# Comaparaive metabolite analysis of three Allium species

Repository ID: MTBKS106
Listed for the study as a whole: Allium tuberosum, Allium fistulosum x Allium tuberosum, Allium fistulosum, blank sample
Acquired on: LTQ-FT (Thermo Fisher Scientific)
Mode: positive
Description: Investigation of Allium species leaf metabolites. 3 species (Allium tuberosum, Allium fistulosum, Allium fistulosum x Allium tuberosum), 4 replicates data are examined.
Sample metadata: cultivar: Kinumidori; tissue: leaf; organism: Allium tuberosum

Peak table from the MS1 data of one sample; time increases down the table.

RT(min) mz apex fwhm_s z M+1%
6.58 487.165 8.0e4 8 - -
6.58 505.176 7.8e4 8 - -
6.58 523.187 6.8e4 10 - -
6.58 1198.412 6.2e4 8 2 76
6.58 1189.405 5.3e4 8 - -
6.58 543.131 5.2e4 7 - -
6.58 522.203 4.7e4 12 - -
6.58 1009.345 2.1e4 7 - -
6.61 1117.887 3.6e4 7 - -
6.61 1386.500 2.2e4 9 - -
6.64 235.180 1.1e5 7 - -
6.64 1044.382 9.8e4 14 1 47
6.64 1065.311 7.8e4 14 1 43
6.64 1225.372 7.4e4 10 2 120
6.64 1407.426 3.0e4 12 1 57
6.67 738.152 1.1e5 10 1 17
6.67 846.309 8.4e4 5 1 26
6.67 370.083 6.1e4 9 - -
6.67 1080.267 4.6e4 14 1 39
6.67 315.093 4.0e4 19 - -
6.67 240.051 3.3e4 15 - -
6.67 195.088 3.1e4 27 - -
6.67 305.134 2.9e4 13 - -
6.67 783.217 2.8e4 7 - -
6.67 287.162 2.3e4 12 - -
6.67 266.233 2.1e4 9 - -
6.70 249.206 1.3e5 17 - -
6.70 205.118 6.4e4 9 - -
6.70 693.185 6.3e4 7 - -
6.70 672.256 5.8e4 7 - -
6.70 981.474 3.8e4 10 - -
6.70 360.154 2.2e4 14 - -
6.73 351.069 8.7e4 11 - -
6.73 330.139 7.7e4 7 - -
6.73 589.197 5.0e4 6 - -
6.73 593.193 4.8e4 8 - -
6.73 294.264 4.6e4 16 - -
6.73 502.061 2.7e4 6 - -
6.73 1139.651 2.4e4 13 1 67
6.73 810.399 2.3e4 16 - -
6.73 324.207 1.9e4 42 - -
6.75 235.180 1.3e5 17 1 16
6.75 379.038 4.3e4 21 - -
6.75 295.102 3.3e4 11 - -
6.78 463.130 7.2e4 21 1 24
6.78 1101.696 5.8e4 20 - -
6.78 377.041 3.4e4 23 1 34
6.78 540.612 2.8e4 11 - -
6.78 376.042 2.6e4 30 - -
6.78 378.039 1.9e4 9 - -
6.80 380.032 1.0e5 20 1 21
6.80 389.112 6.4e4 38 1 34
6.80 270.118 4.5e4 9 - -
6.80 609.299 2.5e4 11 - -
6.83 242.087 1.2e5 11 - -
6.83 225.060 4.1e4 9 - -
6.83 195.088 3.9e4 6 - -
6.83 487.069 2.7e4 8 - -
6.83 810.433 1.9e4 9 - -
6.83 480.157 1.8e4 18 - -
6.83 349.033 1.8e4 6 - -
6.85 1102.699 4.5e4 14 - -
6.85 308.006 2.9e4 10 - -
6.88 249.206 1.0e5 17 - -
6.90 607.207 6.3e4 9 - -
6.93 219.080 1.3e5 6 - -
6.93 426.251 1.3e5 4 - -
6.93 490.159 9.1e4 8 - -
6.98 159.113 9.5e4 5 - -
7.00 366.285 1.3e5 10 - -
7.00 477.217 1.1e5 5 - -
7.03 363.996 6.6e4 6 - -
7.03 427.052 3.5e4 9 - -
7.06 237.060 8.4e4 5 - -
7.09 315.093 4.1e4 22 - -
7.11 242.990 7.5e4 9 - -
7.11 434.001 4.0e4 19 - -
7.11 497.058 3.9e4 7 - -
7.11 207.159 2.0e4 15 - -
7.13 222.061 1.1e5 8 - -
7.13 322.113 9.0e4 12 - -
7.13 238.064 5.0e4 6 - -
7.13 443.139 2.2e4 9 - -
7.18 649.217 1.1e5 19 - -
7.18 249.206 1.0e5 10 - -
7.18 237.062 5.8e4 16 - -
7.18 537.149 4.4e4 290 - -
7.18 345.985 2.2e4 10 - -
7.21 222.061 1.0e5 15 - -
7.21 462.980 6.1e4 13 - -
7.23 242.990 9.6e4 13 - -
7.23 667.006 7.9e4 13 - -
7.23 341.006 5.9e4 19 - -
7.23 447.017 5.0e4 13 - -
7.26 250.209 2.2e4 24 - -
7.33 294.264 5.9e4 44 - -
7.33 666.244 2.8e4 9 - -
7.33 508.187 2.1e4 12 - -
7.36 376.028 2.0e4 24 - -
7.40 224.012 2.2e4 27 - -
7.43 582.206 1.9e4 20 - -
7.45 271.001 2.2e4 12 - -
7.45 810.374 2.2e4 22 - -
7.48 811.416 8.9e4 29 - -
7.50 266.232 4.4e4 23 - -
7.50 609.258 2.6e4 39 - -
7.50 376.042 2.3e4 35 - -
7.53 480.156 2.5e4 20 - -
7.53 1118.716 1.8e4 19 - -
7.58 235.180 1.3e5 26 - -
7.58 230.990 3.9e4 8 - -
7.61 377.041 3.1e4 262 - -
7.61 455.048 2.5e4 13 - -
7.61 380.975 2.2e4 6 - -
7.63 249.206 1.0e5 24 - -
7.63 329.007 9.0e4 62 - -
7.63 287.980 1.8e4 14 - -
7.69 210.061 1.0e5 10 - -
7.77 1207.086 3.5e4 30 - -
7.77 500.048 3.0e4 33 - -
7.77 1014.054 2.4e4 25 1 73
7.77 404.035 2.1e4 30 - -
7.80 249.206 1.1e5 13 - -
7.80 604.048 9.6e4 33 2 38
7.80 875.946 5.3e4 40 1 48
7.80 234.061 3.4e4 10 - -
7.80 1067.973 3.3e4 36 - -
7.80 193.034 2.6e4 8 - -
7.80 438.967 2.1e4 34 - -
7.80 822.040 1.9e4 8 - -
7.80 198.185 1.8e4 8 - -
7.82 700.061 7.5e4 30 2 78
7.82 391.284 3.5e4 123 - -
7.85 423.017 9.3e4 41 - -
7.85 402.088 8.4e4 23 - -
7.85 1206.081 6.6e4 28 - -
7.85 892.090 2.4e4 22 2 75
7.85 708.596 2.3e4 13 - -
7.88 210.061 1.3e5 12 - -
7.88 385.061 3.8e4 28 - -
7.88 599.058 3.0e4 45 - -
7.88 596.062 2.6e4 28 - -
7.88 437.980 2.0e4 51 - -
7.91 630.000 7.6e4 44 - -
7.91 796.075 5.0e4 22 - -
7.91 234.061 3.5e4 13 - -
7.93 389.112 4.2e4 102 - -
7.93 786.142 3.7e4 30 - -
7.93 508.034 2.9e4 23 - -
7.93 629.013 2.9e4 38 - -
7.93 822.026 2.7e4 36 - -
7.96 824.038 5.1e4 40 1 36
7.96 409.019 5.1e4 63 - -
7.96 612.082 4.6e4 33 - -
7.99 249.206 1.1e5 25 - -
7.99 516.068 2.4e4 36 - -
7.99 701.064 2.4e4 25 - -
8.02 439.984 6.8e4 36 - -
8.02 708.095 3.0e4 40 - -
8.04 402.089 6.1e4 13 - -
8.04 436.985 3.9e4 49 - -
8.07 230.990 1.1e5 28 - -
8.07 609.291 4.3e4 17 - -
8.10 647.075 1.2e5 71 1 24
8.10 601.046 3.1e4 46 - -
8.10 370.080 2.0e4 22 - -
8.13 315.093 2.4e4 58 - -
8.13 437.984 2.2e4 33 - -
8.13 619.057 2.0e4 49 - -
8.13 440.985 1.9e4 45 - -
8.13 612.584 1.9e4 20 - -
8.15 906.429 4.5e4 87 - -
8.15 438.990 4.0e4 17 - -
8.15 193.034 2.8e4 38 - -
8.15 438.971 2.7e4 51 - -
8.15 376.042 2.5e4 40 - -
8.15 198.185 1.9e4 37 - -
8.18 235.181 1.1e5 10 - -
8.21 287.980 2.3e4 20 - -
8.24 839.103 2.9e4 48 - -
8.24 178.053 2.7e4 15 - -
8.27 370.080 2.3e4 25 - -
8.27 250.209 1.8e4 36 - -
8.29 234.061 3.9e4 23 - -
8.29 253.128 2.0e4 27 - -
8.29 209.102 1.8e4 18 - -
8.32 619.044 5.0e4 11 - -
8.32 646.068 2.7e4 56 - -
8.32 801.308 2.0e4 46 - -
8.35 235.180 1.3e5 13 1 18
8.35 1103.703 1.8e4 87 - -
8.38 463.130 5.3e4 135 - -
8.38 906.930 4.4e4 56 2 55
8.38 195.088 3.2e4 32 - -
8.40 380.975 3.5e4 10 - -
8.43 178.053 3.5e4 31 - -
8.43 381.036 1.9e4 35 - -
8.48 249.207 7.4e4 7 - -
8.51 235.181 1.2e5 12 - -
8.51 379.967 2.5e4 28 - -
